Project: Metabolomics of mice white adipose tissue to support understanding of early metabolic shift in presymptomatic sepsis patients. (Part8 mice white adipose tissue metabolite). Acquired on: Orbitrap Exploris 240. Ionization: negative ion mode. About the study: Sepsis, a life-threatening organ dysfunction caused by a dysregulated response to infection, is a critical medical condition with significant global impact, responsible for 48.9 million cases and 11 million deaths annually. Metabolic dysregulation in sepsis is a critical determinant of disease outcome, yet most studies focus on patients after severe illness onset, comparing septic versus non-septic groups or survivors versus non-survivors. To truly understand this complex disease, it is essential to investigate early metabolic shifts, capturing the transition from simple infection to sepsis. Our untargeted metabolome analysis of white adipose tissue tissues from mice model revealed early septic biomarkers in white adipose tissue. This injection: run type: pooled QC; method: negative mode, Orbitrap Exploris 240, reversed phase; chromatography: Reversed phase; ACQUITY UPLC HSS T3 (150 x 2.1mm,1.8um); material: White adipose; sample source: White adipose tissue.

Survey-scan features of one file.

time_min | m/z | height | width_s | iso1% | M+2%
8.81 | 447.282 | 4.7e6 | 3 | 25 | 29
8.81 | 525.299 | 4.4e6 | 4 | 30 | 5
8.81 | 845.600 | 2.7e6 | 3 | 46 | 16
8.81 | 479.293 | 2.6e6 | 4 | 29 | 4
8.81 | 723.482 | 1.4e6 | 3 | 49 | 15
8.81 | 557.234 | 1.3e6 | 5 | 30 | 29
8.81 | 876.530 | 1.2e6 | 3 | 68 | 24
8.81 | 470.289 | 1.1e6 | 3 | 33 | -
8.81 | 859.595 | 1.0e6 | 3 | 47 | 43
8.81 | 923.544 | 7.6e5 | 3 | 58 | 31
8.81 | 912.507 | 7.4e5 | 4 | 89 | 62
8.81 | 540.234 | 6.0e5 | 4 | 43 | -
8.81 | 410.299 | 5.0e5 | 4 | - | -
8.81 | 537.177 | 4.4e5 | 4 | - | -
8.81 | 456.304 | 3.8e5 | 4 | - | -
8.81 | 421.227 | 3.5e5 | 5 | 21 | -
8.81 | 539.173 | 2.9e5 | 4 | - | -
8.81 | 913.585 | 2.8e5 | 3 | 59 | -
8.81 | 91.626 | 2.5e5 | 3 | - | -
8.81 | 110.976 | 2.5e5 | 4 | - | -
8.81 | 822.612 | 2.3e5 | 3 | - | -
8.81 | 265.148 | 2.2e5 | 5 | - | -
8.81 | 609.251 | 2.2e5 | 4 | - | -
8.82 | 311.169 | 1.9e6 | 5 | 21 | -
8.82 | 536.171 | 6.9e5 | 5 | - | -
8.82 | 625.223 | 6.6e5 | 5 | 38 | 29
8.82 | 547.281 | 6.0e5 | 5 | 43 | -
8.82 | 132.868 | 4.4e5 | 9 | - | -
8.82 | 693.211 | 2.8e5 | 5 | 29 | 37
8.84 | 725.148 | 2.3e5 | 5 | 87 | -
8.85 | 546.199 | 1.0e6 | 3 | - | -
8.85 | 548.196 | 3.1e5 | 7 | - | -
8.86 | 309.174 | 3.5e6 | 4 | 16 | 2
8.93 | 532.020 | 3.1e6 | 3 | 38 | 22
8.93 | 521.991 | 1.3e6 | 3 | 36 | 54
8.93 | 544.998 | 2.8e5 | 3 | 40 | -
8.95 | 135.902 | 2.5e6 | 9 | - | -
8.98 | 311.169 | 4.1e6 | 7 | 18 | 4
8.98 | 379.156 | 2.9e5 | 7 | 23 | -
9.05 | 408.101 | 2.4e5 | 3 | - | -
